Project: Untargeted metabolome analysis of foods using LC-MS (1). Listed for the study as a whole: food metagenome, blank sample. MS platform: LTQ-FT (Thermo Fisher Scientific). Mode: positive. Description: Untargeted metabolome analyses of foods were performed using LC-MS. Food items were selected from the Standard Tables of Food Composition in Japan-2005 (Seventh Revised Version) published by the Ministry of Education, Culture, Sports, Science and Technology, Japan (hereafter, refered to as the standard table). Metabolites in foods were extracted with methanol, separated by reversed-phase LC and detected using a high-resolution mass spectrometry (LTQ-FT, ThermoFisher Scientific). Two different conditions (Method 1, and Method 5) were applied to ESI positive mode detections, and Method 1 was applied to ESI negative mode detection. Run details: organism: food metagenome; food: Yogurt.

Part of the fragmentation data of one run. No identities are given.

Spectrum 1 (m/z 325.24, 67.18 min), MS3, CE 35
#Peak m/z | rel. int.
307.355 | 9999
247.063 | 2854
123.088 | 2634
165.365 | 2320
211.126 | 2182
182.851 | 2052
115.006 | 1998
283.344 | 1588
163.083 | 1103
120.970 | 1086
169.061 | 904
218.270 | 889
109.078 | 875
243.043 | 830

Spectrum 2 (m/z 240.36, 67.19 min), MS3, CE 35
#Peak m/z | rel. int.
183.037 | 9999
95.137 | 4328
122.993 | 1306
109.069 | 1229
80.733 | 1045
97.142 | 1012
165.095 | 924
82.975 | 848
193.189 | 478

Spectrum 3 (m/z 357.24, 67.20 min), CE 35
#Peak m/z | rel. int.
339.237 | 9999
321.249 | 420

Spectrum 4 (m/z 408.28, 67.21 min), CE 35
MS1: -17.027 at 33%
#Peak m/z | rel. int.
340.810 | 9999
391.475 | 9379
285.257 | 9364
254.240 | 9345
373.185 | 8842
124.903 | 8363
358.331 | 6987
367.437 | 5917
345.275 | 5781
341.414 | 5683
355.055 | 4018
380.317 | 4018
375.035 | 3884
149.166 | 3459

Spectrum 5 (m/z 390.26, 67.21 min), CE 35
#Peak m/z | rel. int.
341.292 | 9999
355.151 | 4533
372.936 | 2212
372.309 | 2107
359.114 | 1200
291.289 | 936
355.758 | 703
239.115 | 496
337.243 | 454
260.238 | 451
263.022 | 436
288.100 | 435
167.170 | 405

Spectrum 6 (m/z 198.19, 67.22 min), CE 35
#Peak m/z | rel. int.
97.035 | 9999
82.962 | 8144
120.994 | 5141
156.877 | 3725
180.144 | 3606
111.024 | 3130
114.015 | 3015
94.865 | 2939
80.972 | 2658
155.907 | 2658
106.937 | 2519
142.071 | 2477
92.994 | 2141
163.208 | 2114

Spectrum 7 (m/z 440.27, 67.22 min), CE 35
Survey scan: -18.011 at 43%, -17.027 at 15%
#Peak m/z | rel. int.
422.831 | 9999
404.701 | 6879
326.237 | 2568
424.188 | 2442
365.279 | 2218
201.058 | 2209
385.437 | 2014
297.949 | 1557
380.285 | 1416
403.992 | 1374
398.840 | 947
391.298 | 900
142.933 | 851
347.378 | 769

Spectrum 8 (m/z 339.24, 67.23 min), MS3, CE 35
#Peak m/z | rel. int.
321.223 | 9999
303.278 | 812
243.282 | 599

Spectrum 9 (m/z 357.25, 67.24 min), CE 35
#Peak m/z | rel. int.
339.231 | 9999
321.252 | 1446

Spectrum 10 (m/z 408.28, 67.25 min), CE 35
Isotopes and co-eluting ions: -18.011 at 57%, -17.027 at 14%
#Peak m/z | rel. int.
358.927 | 9999
391.183 | 8002
341.330 | 5727
297.300 | 4660
295.264 | 3430
349.653 | 2032
274.920 | 1874
366.661 | 1706
362.102 | 1543

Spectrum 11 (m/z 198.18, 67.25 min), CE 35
#Peak m/z | rel. int.
96.956 | 9999
110.986 | 8251
121.036 | 7109
94.968 | 4824
125.012 | 4550
107.089 | 4336
93.012 | 4157
180.168 | 3545
128.101 | 2477
100.056 | 2351
170.018 | 2284
69.001 | 2223
137.996 | 2095
156.163 | 2080

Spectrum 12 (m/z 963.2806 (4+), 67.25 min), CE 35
#Peak m/z | rel. int.
1950.567 | 9999
1999.885 | 6371
934.122 | 5048
900.532 | 4155
1207.483 | 3850
1991.672 | 3679
1945.009 | 3650
1036.833 | 2959
1137.285 | 2783
1936.498 | 2474
919.927 | 2064
1912.718 | 1581
1949.039 | 1494
1873.490 | 1490
